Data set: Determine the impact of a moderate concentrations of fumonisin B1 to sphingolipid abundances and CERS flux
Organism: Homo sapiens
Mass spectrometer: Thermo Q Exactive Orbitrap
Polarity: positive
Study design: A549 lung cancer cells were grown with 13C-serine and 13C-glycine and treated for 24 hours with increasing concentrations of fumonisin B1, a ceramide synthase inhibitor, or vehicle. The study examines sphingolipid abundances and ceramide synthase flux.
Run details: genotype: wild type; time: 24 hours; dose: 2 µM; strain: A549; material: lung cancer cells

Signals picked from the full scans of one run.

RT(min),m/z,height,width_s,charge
11.87,766.678,1.2e7,4,1
11.87,754.538,4.0e6,5,1
11.87,1468.926,3.0e6,4,1
11.87,1485.957,2.8e6,4,1
11.87,788.556,1.9e6,4,1
11.88,742.574,1.2e7,5,1
11.88,1458.090,8.7e6,4,1
11.88,816.590,3.1e6,5,1
11.88,1472.049,2.9e6,4,1
11.88,846.279,2.7e6,4,1
11.88,1526.156,2.7e6,5,1
11.89,724.528,2.1e8,4,1
11.89,1448.049,1.3e7,3,1
11.89,746.510,5.9e6,4,1
11.89,1508.105,5.0e6,4,1
11.89,1478.154,2.9e6,3,1
11.90,610.184,1.7e7,4,1
11.90,1494.148,1.4e7,5,1
11.90,583.508,1.2e7,4,1
11.90,706.574,4.1e6,5,1
11.90,1594.179,3.1e6,5,1
11.90,1533.165,2.3e6,6,1
11.91,768.589,5.1e7,5,1
11.91,1544.161,6.6e6,6,1
11.92,1484.106,5.3e7,5,1
11.92,1528.169,7.9e6,4,1
11.92,700.528,5.7e6,10,1
11.92,744.591,2.0e7,9,1
11.92,783.287,3.3e6,7,-
11.92,1504.169,3.1e6,6,1
11.93,760.585,2.5e9,7,1
11.93,1520.164,2.0e8,6,1
11.93,1519.597,1.8e7,5,1
11.93,553.568,1.1e7,5,1
11.93,822.601,4.7e6,12,1
11.93,571.579,4.5e6,5,1
11.93,1534.120,3.4e6,6,1
11.93,1461.107,2.8e6,8,1
11.93,1552.171,2.6e6,8,1
11.93,1151.366,2.2e6,5,2
11.93,771.574,2.2e6,4,-
11.93,798.258,2.1e6,6,-
11.94,760.304,5.6e8,6,1
11.94,777.328,1.8e8,6,1
11.94,1536.623,1.9e7,4,1
11.94,820.359,1.9e7,6,1
11.94,1541.579,3.4e6,6,-
11.95,1502.111,2.3e6,3,-
11.96,782.283,1.0e7,7,-
11.96,774.542,5.6e6,6,1
11.96,818.607,4.9e6,8,1
11.96,772.077,1.9e6,6,-
11.97,782.567,5.3e7,8,1
11.97,1478.117,2.0e7,5,1
11.97,792.590,1.5e7,12,1
11.97,798.540,5.6e6,7,1
11.97,861.620,5.2e6,7,1
11.97,1542.582,2.3e6,6,1
11.97,750.591,1.9e6,2,-
11.98,718.538,6.0e7,5,1
11.98,577.519,1.6e7,6,1
11.98,1570.179,6.2e6,9,1
11.98,763.309,2.4e6,7,-
11.98,1442.060,2.3e6,5,-
11.98,1474.064,2.0e6,3,1
11.99,1510.123,1.9e7,4,1
11.99,609.524,3.6e6,5,1
11.99,740.521,2.8e6,6,1
11.99,730.574,2.7e6,6,1
11.99,733.623,2.5e6,3,1
12.00,750.544,6.5e7,6,1
12.00,748.586,2.1e7,12,1
12.00,1554.185,3.8e6,5,1
12.00,735.628,2.8e6,5,1
12.00,1508.160,2.6e6,7,1
12.00,1468.075,2.6e6,5,1
12.00,772.525,2.0e6,5,-
12.00,688.528,1.9e6,4,1
12.01,550.629,9.1e6,7,1
12.01,860.617,8.5e6,8,-
12.01,1533.613,5.6e6,4,1
12.01,1550.639,2.6e6,4,1
12.02,774.318,1.5e8,5,1
12.02,794.606,4.2e7,5,1
12.02,732.591,7.9e6,7,1
12.02,834.375,2.5e6,5,-
12.03,1546.180,4.0e7,5,1
12.03,791.344,3.3e7,5,1
12.03,1536.138,6.7e6,4,1
12.03,796.299,4.2e6,5,1
12.03,1563.210,2.8e6,5,1
12.04,1547.629,3.6e6,4,1
12.04,824.556,2.5e6,8,1
12.05,786.601,8.4e8,7,1
12.05,803.632,5.3e7,6,1
12.05,834.601,3.4e7,6,1
12.05,808.583,2.6e7,7,1
12.05,1504.132,9.1e6,5,1
12.05,1589.227,4.3e6,4,1
12.05,802.626,2.3e6,6,-
